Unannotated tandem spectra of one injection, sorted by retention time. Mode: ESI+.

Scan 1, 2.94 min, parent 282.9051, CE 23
peak 71.0357 65, peak 125.1467 71, peak 202.0656 100, peak 280.2973 67

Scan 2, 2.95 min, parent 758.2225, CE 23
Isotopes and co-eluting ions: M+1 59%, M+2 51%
peak 80.9479 20, peak 167.0556 10, peak 206.8654 5, peak 208.2635 5, peak 221.0848 10, peak 225.0436 10,
peak 239.0955 18, peak 264.1310 5, peak 281.0506 28, peak 295.1039 7, peak 299.0616 100, peak 341.0184 9,
peak 355.0709 47, peak 359.0288 42, peak 369.1245 6, peak 394.1340 5, peak 415.0358 36, peak 429.0885 62,
peak 461.4133 5, peak 503.1065 67, peak 556.0938 5, peak 758.2222 8

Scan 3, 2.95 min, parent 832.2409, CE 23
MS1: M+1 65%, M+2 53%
peak 133.8222 9, peak 134.0780 10, peak 202.0889 17, peak 214.0455 10, peak 221.0839 10, peak 281.0522 15,
peak 299.0619 33, peak 320.1899 10, peak 335.1005 10, peak 355.0703 100, peak 415.0384 18, peak 419.9320 10,
peak 429.0877 11, peak 447.7826 10, peak 783.5142 10, peak 815.2088 30

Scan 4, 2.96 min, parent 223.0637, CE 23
peak 67.9654 7, peak 111.9804 8, peak 149.9962 7, peak 223.0637 100

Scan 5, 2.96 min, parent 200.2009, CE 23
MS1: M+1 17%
peak 200.2008 100

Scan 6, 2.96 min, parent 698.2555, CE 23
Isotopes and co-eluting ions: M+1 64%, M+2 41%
peak 82.9447 49, peak 92.0575 32, peak 107.1343 32, peak 137.1428 33, peak 144.1644 33, peak 147.9307 37,
peak 169.9371 32, peak 190.0347 34, peak 205.8086 34, peak 221.0842 48, peak 233.7405 38, peak 240.0430 32,
peak 246.0103 37, peak 295.1033 100, peak 325.2762 39, peak 369.1224 46

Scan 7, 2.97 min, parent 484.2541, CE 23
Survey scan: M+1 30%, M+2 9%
peak 109.8740 77, peak 122.8427 100, peak 129.3192 82, peak 131.5024 73, peak 176.7620 75, peak 220.1331 81,
peak 248.5463 84

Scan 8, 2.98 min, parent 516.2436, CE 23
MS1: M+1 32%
peak 57.0015 4, peak 66.9402 5, peak 129.0985 4, peak 170.9652 4, peak 259.9062 5, peak 265.9501 4,
peak 320.2112 4, peak 516.2433 100

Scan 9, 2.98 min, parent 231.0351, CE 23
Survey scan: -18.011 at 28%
peak 71.0403 24, peak 199.0089 26, peak 217.0198 69, peak 231.0352 100

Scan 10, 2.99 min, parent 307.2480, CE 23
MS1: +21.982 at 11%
peak 90.9106 74, peak 116.8352 79, peak 127.0892 83, peak 216.1964 100

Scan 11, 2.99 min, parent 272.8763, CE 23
peak 203.0705 81, peak 239.7616 100

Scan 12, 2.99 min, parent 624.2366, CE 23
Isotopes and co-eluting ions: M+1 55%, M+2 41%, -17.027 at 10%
peak 66.1527 53, peak 82.4860 53, peak 83.6781 55, peak 103.7364 66, peak 114.2109 62, peak 132.3812 56,
peak 295.1026 100, peak 297.8529 66, peak 388.5013 60, peak 432.6591 58

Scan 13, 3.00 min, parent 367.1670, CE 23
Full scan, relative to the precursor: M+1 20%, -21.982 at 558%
peak 53.9668 9, peak 70.0697 9, peak 80.9482 9, peak 176.1433 16, peak 276.8696 9, peak 294.1855 13,
peak 346.6843 9, peak 367.1665 100

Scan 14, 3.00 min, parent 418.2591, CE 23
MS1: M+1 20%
peak 71.9941 70, peak 96.0112 81, peak 400.3248 100

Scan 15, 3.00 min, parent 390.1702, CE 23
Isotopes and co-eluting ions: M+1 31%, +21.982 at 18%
peak 56.0403 64, peak 79.1062 65, peak 80.9480 100, peak 82.0024 67, peak 113.9434 69, peak 173.0201 62,
peak 200.1680 76

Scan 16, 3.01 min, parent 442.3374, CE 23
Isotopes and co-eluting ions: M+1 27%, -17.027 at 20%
peak 55.0219 82, peak 64.0546 83, peak 66.9227 88, peak 146.0078 80, peak 323.0570 100, peak 407.8019 94,
peak 442.3362 94

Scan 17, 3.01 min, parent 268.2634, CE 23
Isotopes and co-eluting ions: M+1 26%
peak 63.9059 8, peak 68.8850 10, peak 190.1324 9, peak 268.2628 100

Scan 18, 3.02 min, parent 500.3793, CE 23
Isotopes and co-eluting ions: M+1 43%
peak 66.0641 88, peak 80.9480 86, peak 117.0909 79, peak 343.9892 100

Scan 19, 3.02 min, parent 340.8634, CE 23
peak 173.0965 100, peak 189.1443 91, peak 216.9108 74, peak 229.8857 97, peak 327.7588 80

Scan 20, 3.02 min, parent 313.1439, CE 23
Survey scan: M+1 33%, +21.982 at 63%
peak 92.8998 83, peak 300.2695 100

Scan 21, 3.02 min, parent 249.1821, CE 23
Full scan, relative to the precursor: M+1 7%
peak 85.8802 4, peak 177.9715 3, peak 242.8434 4, peak 249.1832 100

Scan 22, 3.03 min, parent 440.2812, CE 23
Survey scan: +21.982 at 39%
peak 110.9502 88, peak 143.0784 81, peak 159.0794 80, peak 162.8472 93, peak 184.7968 87, peak 201.0334 91,
peak 344.2065 79, peak 408.8985 100

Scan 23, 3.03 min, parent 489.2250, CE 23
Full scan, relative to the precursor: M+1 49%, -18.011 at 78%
peak 91.0149 6, peak 141.0153 7, peak 213.9516 7, peak 343.7342 8, peak 489.2246 100

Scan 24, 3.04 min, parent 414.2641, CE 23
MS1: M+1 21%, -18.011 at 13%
peak 66.0600 94, peak 149.9551 96, peak 192.0544 100, peak 252.2372 95, peak 286.2619 99, peak 368.1690 100

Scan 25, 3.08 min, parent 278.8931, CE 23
peak 170.0813 100

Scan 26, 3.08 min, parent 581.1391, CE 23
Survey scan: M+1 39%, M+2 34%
peak 64.9302 16, peak 77.0038 16, peak 79.8969 14, peak 87.0440 100, peak 87.0470 14, peak 95.8915 14,
peak 138.1521 17, peak 184.0731 32, peak 213.2723 15, peak 448.9916 14, peak 451.8513 15, peak 521.1165 17,
peak 539.8113 16, peak 581.1397 38

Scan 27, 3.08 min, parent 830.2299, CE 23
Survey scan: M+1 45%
peak 89.8915 9, peak 105.1338 8, peak 110.0937 9, peak 213.9776 7, peak 218.8003 9, peak 305.3301 9,
peak 348.2751 7, peak 497.9139 9, peak 813.2026 100

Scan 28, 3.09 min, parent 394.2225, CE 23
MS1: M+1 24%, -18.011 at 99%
peak 57.9768 87, peak 121.8643 90, peak 150.8189 83, peak 164.1169 100, peak 189.7739 90, peak 226.1095 93

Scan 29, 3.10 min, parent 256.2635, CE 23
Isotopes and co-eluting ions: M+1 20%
peak 256.1858 1, peak 256.2635 100

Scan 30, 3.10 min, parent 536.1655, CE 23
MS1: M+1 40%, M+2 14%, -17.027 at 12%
peak 64.9773 27, peak 116.0047 28, peak 149.0448 29, peak 153.0030 28, peak 192.2431 29, peak 218.1705 32,
peak 281.0530 46, peak 299.0620 100, peak 415.0374 56, peak 503.1093 33

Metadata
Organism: Homo sapiens
Acquired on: Thermo Orbitrap Exploris 240
Study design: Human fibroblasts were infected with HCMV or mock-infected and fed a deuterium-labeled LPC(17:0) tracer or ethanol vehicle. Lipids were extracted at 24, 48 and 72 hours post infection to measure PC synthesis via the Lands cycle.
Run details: time: 48 hours post infection; strain: HFF-hTERT fibroblasts; treatment: mock infection; material: cultured fibroblast cells; sample source: Primary human fibroblast cells (HFF)
Dataset: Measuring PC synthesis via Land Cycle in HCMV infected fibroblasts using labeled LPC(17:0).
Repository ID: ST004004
